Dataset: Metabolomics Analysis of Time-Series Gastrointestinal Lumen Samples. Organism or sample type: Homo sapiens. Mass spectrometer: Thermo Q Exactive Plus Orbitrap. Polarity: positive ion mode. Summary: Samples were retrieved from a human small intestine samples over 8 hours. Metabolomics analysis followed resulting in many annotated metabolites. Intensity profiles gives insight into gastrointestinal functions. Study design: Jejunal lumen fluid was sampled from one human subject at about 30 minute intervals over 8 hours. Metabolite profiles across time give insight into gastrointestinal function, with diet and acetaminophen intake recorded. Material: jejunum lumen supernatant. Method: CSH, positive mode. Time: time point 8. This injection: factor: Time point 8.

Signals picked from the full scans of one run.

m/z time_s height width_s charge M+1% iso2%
179.646 309 4.8e5 4 - - -
797.534 309 4.2e5 6 1 51 37
808.065 309 4.0e5 4 - - -
1374.094 309 3.3e5 4 1 65 -
179.651 309 2.9e5 4 - - -
1161.343 309 2.3e5 2 - - -
184.890 309 2.2e5 4 - - -
803.549 309 2.0e5 3 - - -
1525.151 309 1.9e5 3 - - -
805.056 309 1.8e5 4 - - -
875.551 309 4.4e5 6 1 46 -
425.379 309 3.4e5 3 - - -
841.557 309 2.5e5 5 2 96 -
768.555 309 2.4e5 6 2 93 -
622.543 309 1.8e5 2 1 27 -
214.035 310 6.6e5 9 - - -
806.571 310 2.7e5 6 - - -
594.512 310 2.5e5 4 - - -
214.145 311 5.4e5 5 - - -
596.528 311 2.2e5 4 1 52 -
965.622 311 2.1e5 3 1 55 -
413.379 312 2.8e5 4 1 35 -
214.032 313 6.8e5 6 1 12 -
673.507 313 1.7e5 4 - - -
214.110 314 2.6e5 10 - - -
449.339 314 2.4e5 5 1 31 -
214.068 314 1.7e5 19 - - -
149.024 314 1.3e6 4 - - -
694.499 314 6.0e5 3 1 44 -
708.515 314 5.6e5 4 1 48 -
652.452 315 4.0e5 4 1 47 23
687.562 315 2.7e5 4 - - -
673.546 315 2.6e5 4 1 63 -
624.421 315 2.0e5 3 1 51 -
415.274 315 2.0e5 16 - - -
607.394 315 3.2e5 4 1 49 -
586.441 315 2.9e5 4 1 40 -
631.498 315 2.0e5 3 1 44 -
629.376 315 1.7e5 3 - - -
336.252 316 1.7e5 7 - - -
746.573 317 3.6e5 5 1 57 -
149.024 317 1.4e6 2 - - -
214.071 317 3.2e5 17 - - -
808.588 317 1.9e5 7 - - -
806.571 318 6.9e5 4 - - -
874.559 318 2.3e5 3 1 60 -
353.270 318 1.7e5 6 - - -
430.382 319 8.8e5 5 1 35 5
452.364 320 1.8e5 5 1 27 -
135.102 321 6.5e5 27 - - -
356.911 321 2.5e5 19 - - -
149.024 321 1.4e6 4 - - -
429.242 321 5.4e5 12 - - -
352.899 321 2.2e5 17 - - -
488.875 321 1.7e5 6 - - -
196.181 321 1.7e5 14 - - -
216.924 321 4.7e5 18 - - -
320.258 321 2.6e5 19 - - -
318.242 321 2.0e5 16 - - -
218.921 321 1.9e5 12 - - -
414.271 322 1.2e6 16 - - -
362.928 322 5.1e5 19 - - -
546.488 322 2.7e5 4 1 46 -
540.892 322 2.1e5 17 - - -
673.505 322 1.7e5 8 1 52 -
608.879 322 1.7e5 11 - - -
288.923 322 5.0e5 19 - - -
430.245 322 1.7e5 5 - - -
142.004 323 4.2e5 35 - - -
524.506 323 2.3e5 5 - - -
225.210 324 2.1e5 19 - - -
220.935 324 2.4e5 19 - - -
631.494 324 2.1e5 6 1 23 -
396.422 324 1.7e5 4 - - -
131.164 325 6.0e5 3 - - -
420.887 325 2.7e5 18 - - -
661.484 325 3.0e5 4 1 60 13
690.606 325 1.7e5 4 1 52 -
676.590 325 1.7e5 4 - - -
634.544 326 1.1e6 4 1 42 12
656.528 326 6.8e5 3 1 44 -
627.441 326 3.5e5 5 1 42 -
758.572 326 1.8e5 5 - - -
589.485 326 2.4e5 3 - - -
605.554 327 1.1e6 4 1 47 9
279.233 327 6.9e5 4 1 17 -
768.594 327 2.7e5 4 1 40 -
571.474 327 2.1e5 3 - - -
604.533 327 1.8e5 4 - - -
652.554 327 1.7e5 4 - - -
196.181 327 1.7e5 9 - - -
226.952 327 1.3e6 19 1 4 -
717.594 327 1.1e6 4 1 52 -
882.611 327 8.4e5 4 1 49 18
698.575 327 8.3e5 3 1 47 15
772.589 327 5.5e5 3 1 49 -
865.584 327 5.0e5 4 1 46 -
684.542 327 4.6e5 4 1 44 -
158.965 327 2.7e5 19 - - -
794.609 327 2.5e5 3 1 44 -
241.174 327 2.2e5 32 - - -
887.566 327 2.0e5 4 1 44 -
810.605 327 6.5e5 9 1 52 13
131.164 327 5.6e5 3 - - -
654.570 327 4.6e5 3 1 42 -
689.499 327 2.2e5 5 1 58 -
315.211 327 1.8e5 17 - - -
744.600 327 1.7e5 4 1 28 -
659.525 328 5.9e5 5 1 38 -
676.554 328 5.7e5 4 1 35 9
416.318 328 5.0e5 3 1 27 -
860.665 328 3.2e5 2 - - -
480.397 328 2.9e5 16 - - -
430.916 328 4.5e5 18 - - -
472.904 328 2.4e5 12 - - -
297.263 328 1.6e5 10 - - -
294.940 329 1.9e5 19 - - -
540.537 330 1.2e6 8 1 37 7
438.350 330 3.1e5 29 - - -
422.328 330 1.7e5 6 - - -
277.217 331 2.6e5 6 - - -
864.507 331 2.2e5 3 - - -
187.058 331 2.1e5 51 - - -
931.492 331 1.6e5 3 - - -
795.516 331 1.3e6 6 1 42 9
214.102 331 9.4e5 14 - - -
834.605 331 6.2e5 6 1 51 19
604.533 331 2.6e5 3 1 38 -
150.027 331 2.1e5 15 - - -
1569.044 331 1.9e5 4 - - -
450.360 331 1.8e5 5 1 23 -
214.068 331 1.7e5 6 - - -
852.673 332 6.0e5 4 1 67 -
619.533 332 3.0e5 5 1 39 -
192.139 332 2.7e5 3 - - -
359.328 332 2.6e5 5 - - -
465.379 332 2.5e5 18 - - -
151.097 332 2.1e5 42 - - -
135.102 332 6.4e5 4 - - -
1524.077 332 4.4e5 3 1 100 52
1546.058 332 2.5e5 3 - - -
656.583 332 2.1e5 5 - - -
718.597 332 2.0e5 3 - - -
327.291 332 1.7e5 4 - - -
1192.808 332 1.7e5 2 1 96 -
615.501 333 1.2e6 4 1 42 14
1502.095 333 9.3e5 3 1 86 43
838.658 333 7.2e5 4 1 44 -
236.169 333 6.8e5 5 - - -
688.590 333 6.7e5 4 1 61 -
646.543 333 4.7e5 4 1 34 -
756.554 333 3.5e5 5 1 43 -
343.333 333 3.3e5 12 1 15 -
144.882 333 3.0e5 4 - - -
1519.121 333 2.7e5 2 1 65 -
192.140 333 2.6e5 7 - - -
673.554 333 2.3e5 3 - - -
294.244 333 2.3e5 5 - - -
1181.779 333 2.2e5 3 2 88 -
628.554 333 2.1e5 3 - - -
158.133 333 1.9e5 3 - - -
1568.039 333 1.8e5 3 - - -
684.545 333 1.6e5 2 - - -
298.275 333 1.6e5 15 - - -
214.146 333 5.7e5 5 - - -
597.490 333 3.9e5 3 1 41 -
158.129 333 2.8e5 3 - - -
337.276 333 2.3e5 4 - - -
674.576 333 2.2e5 3 - - -
335.260 333 2.2e5 3 - - -
520.474 333 4.8e5 4 1 34 -
281.268 333 1.7e5 3 - - -
654.569 334 1.3e6 4 1 43 -
653.457 334 5.1e5 5 1 66 -
863.504 334 4.2e5 6 - - -
475.417 334 3.1e5 4 1 20 -
341.318 334 2.3e5 13 - - -
738.663 334 2.2e5 3 1 27 -
718.629 334 2.2e5 4 - - -
184.074 334 1.9e5 3 - - -
494.413 334 1.8e5 12 - - -
682.602 334 1.1e6 5 1 54 15
1222.853 334 9.5e5 3 1 77 36
214.036 334 6.1e5 11 - - -
198.178 334 3.1e5 59 - - -
724.649 334 2.4e5 4 1 46 -
1221.836 334 1.9e5 5 - - -
190.144 335 3.7e5 5 - - -
1264.902 335 1.8e5 3 1 98 -
190.394 335 1.7e5 5 - - -
659.524 336 1.5e6 4 1 41 11
214.106 336 5.1e5 37 - - -
1199.779 336 5.0e5 4 1 97 46
818.641 336 2.1e5 2 1 49 -
190.149 336 2.1e5 6 - - -
681.581 336 2.1e5 4 - - -
1197.832 336 1.7e5 3 - - -
783.072 336 2.0e5 4 - - -
214.033 337 6.9e5 23 - - -
1215.753 337 1.8e5 3 1 80 -
850.559 337 9.2e5 4 1 50 15
435.323 337 4.7e5 27 - - -
840.530 337 2.0e5 4 1 62 -
125.108 338 3.8e5 142 - - -
918.546 338 2.2e5 4 1 45 -
798.545 338 2.1e5 4 - - -
766.622 338 3.3e5 5 1 48 -
566.483 340 8.5e5 4 1 41 6
561.528 340 2.5e5 4 1 38 -
682.544 340 1.9e5 4 1 45 -
810.604 340 1.1e6 5 1 53 13
561.452 340 5.6e5 4 1 27 -
687.498 340 4.1e5 3 1 36 -
522.599 341 1.8e5 5 1 45 -
139.124 341 6.3e5 36 1 9 -
214.150 342 5.3e5 2 - - -
563.470 342 2.9e5 4 1 45 -
608.528 342 2.6e5 4 1 46 -
131.163 342 6.7e5 20 - - -
187.062 342 3.5e5 51 - - -
415.274 342 2.0e5 16 - - -
520.511 343 8.3e5 5 1 47 10
599.467 343 3.0e5 4 - - -
576.478 343 1.9e5 4 1 48 -
950.784 343 1.7e5 4 1 63 -
639.643 343 2.8e5 4 1 34 -
625.627 344 3.2e5 4 1 38 -
320.257 344 2.6e5 23 - - -
625.483 344 6.7e5 4 1 47 6
430.915 344 4.3e5 23 - - -
533.479 344 3.3e5 4 1 35 -
355.286 344 1.9e5 7 - - -
429.242 345 5.2e5 15 - - -
214.036 345 5.1e5 3 - - -
582.512 345 4.3e5 8 1 32 -
620.528 345 4.0e5 5 1 34 -
603.441 345 1.9e5 5 1 25 -
318.242 345 1.9e5 22 - - -
149.024 345 1.4e6 5 - - -
587.467 345 8.6e5 7 1 44 -
472.904 345 2.5e5 10 - - -
214.110 345 2.7e5 18 - - -
356.911 345 2.4e5 23 - - -
214.031 346 5.9e5 2 - - -
214.071 346 2.5e5 5 - - -
748.588 346 2.3e5 6 - - -
808.586 347 2.9e5 11 1 60 -
288.923 347 4.8e5 24 - - -
686.559 347 4.7e5 4 1 58 -
352.899 347 2.2e5 22 - - -
691.515 348 1.1e6 4 1 42 13
610.187 348 8.1e5 4 - - -
142.997 348 2.9e5 39 - - -
533.383 348 2.1e5 4 1 44 -
682.601 348 1.7e5 8 1 59 -
707.489 348 1.7e5 4 1 53 -
414.271 348 1.2e6 23 - - -
659.524 348 8.8e5 9 1 36 11
611.187 348 5.3e5 4 - - -
612.185 348 3.4e5 4 1 40 13
714.591 348 2.8e5 4 1 53 -
158.965 349 2.5e5 22 - - -
226.952 350 1.4e6 24 - - -
214.146 350 6.7e5 4 1 13 -
449.339 350 2.9e5 17 1 35 -
294.940 350 2.0e5 22 - - -
745.624 350 1.9e5 4 1 28 -
436.329 350 1.9e5 29 - - -
139.124 350 6.1e5 7 - - -
220.935 350 2.1e5 24 - - -
450.360 350 1.7e5 12 - - -
212.075 351 2.8e5 52 - - -
142.004 351 4.0e5 13 - - -
587.340 352 1.5e6 4 1 49 15
675.456 352 3.5e5 4 1 54 -
214.071 352 3.1e5 11 - - -
258.099 352 1.9e5 13 - - -
936.753 352 1.8e5 4 1 66 -
762.562 352 1.5e6 4 1 55 15
692.483 352 1.4e6 4 1 40 12
615.489 352 1.3e6 5 1 14 -
776.577 352 1.2e6 4 1 55 15
658.543 352 1.0e6 7 1 37 -
720.515 352 9.9e5 4 1 46 13
547.348 352 6.1e5 4 1 50 6
686.576 352 4.0e5 3 1 42 -
1204.979 352 2.5e5 5 - - -
631.460 352 2.2e5 5 - - -
552.537 352 1.7e5 4 - - -
942.712 352 1.7e5 5 - - -
214.102 353 1.0e6 24 - - -
573.490 353 5.6e5 5 - - -
591.500 353 2.8e5 5 1 47 -
635.539 353 2.7e5 5 - - -
664.590 353 2.5e5 4 - - -
337.275 353 2.1e5 5 - - -
1004.765 353 1.7e5 4 - - -
200.193 353 1.8e5 19 - - -
1203.977 353 2.2e5 5 - - -
692.621 354 8.0e5 4 1 56 12
630.460 354 6.8e5 6 - - -
678.606 354 6.0e5 5 1 57 -
681.471 354 3.9e5 5 1 48 -
574.493 354 2.9e5 4 - - -
593.457 354 2.9e5 6 1 41 -
311.259 354 2.3e5 4 - - -
588.501 354 4.4e5 5 1 44 -
652.554 354 3.7e5 5 1 45 -
616.534 354 3.4e5 6 1 41 -
941.710 354 2.1e5 7 - - -
774.604 355 2.9e5 7 1 51 -
515.415 355 2.2e5 3 - - -
1003.762 355 2.0e5 6 - - -
153.139 355 2.0e5 52 - - -
560.473 356 6.5e5 4 1 35 -
424.899 356 1.8e5 8 - - -
537.397 356 9.8e5 4 1 31 -
691.515 356 7.3e5 4 1 47 12
532.442 356 6.6e5 5 1 37 -
540.537 357 4.5e5 4 1 36 -
216.924 357 4.2e5 22 - - -
686.559 357 4.0e5 4 1 41 -
721.563 357 2.3e5 3 1 32 -
812.620 357 1.0e6 5 1 56 13
537.538 357 7.2e5 4 1 37 -
606.549 357 3.1e5 5 - - -
562.519 357 3.1e5 3 1 42 -
582.596 357 3.0e5 4 1 51 -
638.659 357 2.7e5 4 1 30 -
624.643 357 2.6e5 4 - - -
713.547 357 2.3e5 3 1 52 -
583.472 357 2.2e5 4 - - -
559.520 357 2.1e5 4 - - -
225.210 357 2.0e5 23 - - -
679.473 357 2.0e5 4 - - -
602.520 357 1.9e5 4 1 54 -
533.384 357 1.8e5 3 - - -
683.525 358 5.8e5 3 1 44 -
362.928 358 4.6e5 23 - - -
420.887 358 2.4e5 22 - - -
540.892 358 1.9e5 22 - - -
225.197 358 1.9e5 8 - - -
279.233 359 1.2e6 5 1 18 -
214.034 359 6.7e5 3 - - -
706.600 359 5.0e5 4 1 57 12
748.649 359 3.4e5 4 1 51 -
214.102 359 9.1e5 6 - - -
195.158 359 3.1e5 152 - - -
301.196 359 2.2e5 50 - - -
283.276 359 2.1e5 53 - - -
315.211 359 1.6e5 8 - - -
762.664 359 1.6e5 4 1 74 -
228.106 359 2.7e5 66 - - -
692.622 360 5.6e5 2 1 51 -
350.256 360 2.3e5 6 - - -
236.169 360 2.2e5 5 - - -
676.591 360 2.0e5 2 - - -
165.641 360 1.7e5 2 - - -
661.554 360 1.1e6 3 - - -
690.606 360 1.1e6 2 1 47 -
1256.008 360 8.4e5 2 1 80 39
214.149 360 7.0e5 12 - - -
139.124 360 6.9e5 6 - - -
648.559 360 5.1e5 2 - - -
591.500 360 4.9e5 4 - - -
1229.993 360 3.8e5 2 - - -
775.474 360 3.2e5 2 - - -
697.457 360 3.1e5 2 1 58 -
159.872 360 2.9e5 3 - - -
843.462 360 2.6e5 3 - - -
159.876 360 2.1e5 2 - - -
634.834 360 2.0e5 2 - - -
313.276 360 1.7e5 2 - - -
337.275 361 1.3e6 5 1 25 -
242.122 361 2.7e5 23 - - -
723.535 362 5.7e5 3 - - -
214.075 362 5.5e5 34 - - -
575.523 362 4.2e5 8 - - -
712.526 362 3.1e5 5 - - -
592.504 362 2.9e5 4 - - -
1275.929 362 2.9e5 2 1 110 -
1304.957 362 2.8e5 2 - - -
634.464 362 2.2e5 3 - - -
304.178 363 9.2e5 5 - - -
1214.988 363 1.5e6 3 1 85 20
158.633 363 1.5e6 6 - - -
706.497 363 1.5e6 3 - - -
191.146 363 1.4e6 4 2 13 -
166.116 363 1.4e6 4 - - -
187.642 363 1.4e6 4 - - -
170.122 363 1.3e6 4 - - -
251.048 363 1.2e6 4 - - -
149.323 363 1.1e6 3 - - -
233.037 363 1.1e6 2 - - -
149.212 363 1.1e6 4 - - -
152.063 363 1.1e6 4 - - -
191.392 363 1.1e6 4 - - -
187.888 363 1.0e6 4 - - -
177.125 363 1.0e6 6 - - -
158.637 363 9.9e5 6 - - -
